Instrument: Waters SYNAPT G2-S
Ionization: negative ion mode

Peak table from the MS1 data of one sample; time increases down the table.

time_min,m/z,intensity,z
13.46,146.924,7.3e2,-
13.46,129.936,7.0e2,-
13.46,235.907,5.4e2,-
13.46,194.924,4.4e2,-
13.54,118.927,7.8e2,-
13.54,388.869,4.8e2,-
13.54,161.908,1.9e2,-
13.59,265.826,7.9e2,-
13.59,173.871,7.2e2,-
13.59,125.873,5.0e2,-
13.59,279.610,4.8e2,-
13.59,329.834,3.9e2,-
13.59,186.874,3.2e2,-
13.59,215.867,2.8e2,-
13.67,224.060,7.9e2,-
13.67,185.883,6.7e2,-
13.67,339.823,4.6e2,-
13.67,537.761,4.2e2,-
13.67,505.792,3.5e2,-
13.67,127.871,3.5e2,-
13.67,379.815,3.4e2,-
13.67,342.822,3.4e2,-
13.67,148.899,3.2e2,-
13.67,410.807,2.8e2,-
13.67,281.852,2.3e2,-
13.73,427.851,7.4e2,-
13.73,443.822,5.9e2,-
13.73,407.808,5.3e2,-
13.73,395.775,5.2e2,-
13.73,217.861,4.7e2,-
13.73,418.841,4.6e2,-
13.73,225.895,4.6e2,-
13.73,162.933,4.3e2,-
13.73,178.977,4.0e2,-
13.73,311.830,3.1e2,-
13.73,137.899,2.8e2,-
13.73,437.808,2.5e2,-
13.73,507.867,2.5e2,-
13.73,264.871,2.3e2,-
13.73,413.826,2.2e2,-
13.73,312.837,2.1e2,-
13.73,401.826,1.8e2,-
13.79,291.880,8.3e2,-
13.79,218.867,7.9e2,-
13.79,278.851,7.6e2,1
13.79,166.910,6.3e2,-
13.79,237.906,6.3e2,-
13.79,353.849,6.1e2,-
13.79,117.936,5.7e2,-
13.79,191.936,5.5e2,-
13.79,428.788,5.2e2,1
13.79,605.745,5.0e2,-
13.79,508.762,4.5e2,-
13.79,354.831,4.2e2,-
13.79,463.760,4.2e2,-
13.79,346.836,3.5e2,-
13.79,190.874,3.4e2,-
13.79,149.927,3.3e2,-
13.79,673.732,2.9e2,-
13.79,147.932,2.7e2,-
13.79,427.746,2.7e2,-
13.79,247.892,2.5e2,-
13.79,199.941,1.9e2,-
13.79,477.798,1.5e2,-
13.87,233.929,5.9e2,-
13.87,556.804,5.4e2,-
13.87,350.854,5.3e2,-
13.87,359.867,5.0e2,-
13.87,285.906,4.5e2,-
13.87,205.933,3.9e2,-
13.87,260.861,3.8e2,-
13.87,250.840,3.5e2,-
13.87,398.855,3.0e2,-
13.87,776.622,3.0e2,-
13.87,452.805,2.9e2,-
13.87,595.689,2.7e2,-
13.87,437.841,2.6e2,-
13.87,226.964,2.4e2,-
13.87,456.782,2.2e2,-
13.87,153.918,2.2e2,-
13.87,692.779,1.7e2,-
13.87,563.821,1.7e2,-
13.87,272.882,1.3e2,-
13.87,260.914,1.1e2,-
13.92,161.925,7.6e2,-
13.92,254.918,3.6e2,-
13.92,495.731,3.5e2,-
13.92,433.869,3.5e2,-
13.92,650.750,2.5e2,-
13.92,395.859,2.4e2,-
13.92,267.895,2.1e2,-
13.92,408.845,2.0e2,-
13.92,416.843,2.0e2,-
13.92,340.831,1.8e2,-
14.00,323.852,6.5e2,-
14.00,391.838,5.3e2,-
14.00,241.901,4.8e2,-
14.00,307.887,4.8e2,-
14.00,595.684,4.2e2,-
14.00,576.746,4.1e2,-
14.00,152.923,4.0e2,-
14.00,196.920,2.2e2,-
14.00,381.835,2.0e2,-
14.00,549.798,1.1e2,-
14.06,582.764,3.7e2,-
14.06,452.914,3.4e2,-
14.06,506.764,2.8e2,-
14.06,274.883,2.2e2,-
14.06,410.778,2.0e2,-
14.06,256.954,1.7e2,-
14.06,316.865,1.6e2,-
14.14,443.858,7.4e2,-
14.14,245.857,4.5e2,-
14.14,227.880,2.8e2,-
14.14,627.771,1.9e2,-
14.19,245.859,3.6e2,-
14.19,718.736,1.6e2,-
14.19,575.751,1.5e2,-
14.19,151.896,1.2e2,-
14.25,491.795,2.5e2,-
14.25,147.935,2.1e2,-
14.25,611.765,1.7e2,-
14.33,241.882,4.7e2,-
14.33,290.884,4.5e2,-
14.33,196.913,3.8e2,-
14.33,543.814,2.8e2,-
14.33,611.800,2.3e2,-
14.33,313.844,2.0e2,-
14.33,197.892,1.8e2,-
14.39,633.781,1.8e2,-
14.39,238.930,1.7e2,-
14.47,162.893,4.5e2,-
14.47,234.871,2.3e2,-
14.47,189.003,1.3e2,-
14.52,398.859,2.9e2,-
14.52,245.877,1.9e2,-
14.52,244.886,1.5e2,-
14.52,576.751,1.4e2,-
14.52,340.864,1.2e2,-
14.60,501.852,2.1e2,-
14.71,458.873,9.6e1,-
14.85,172.990,3.6e2,-
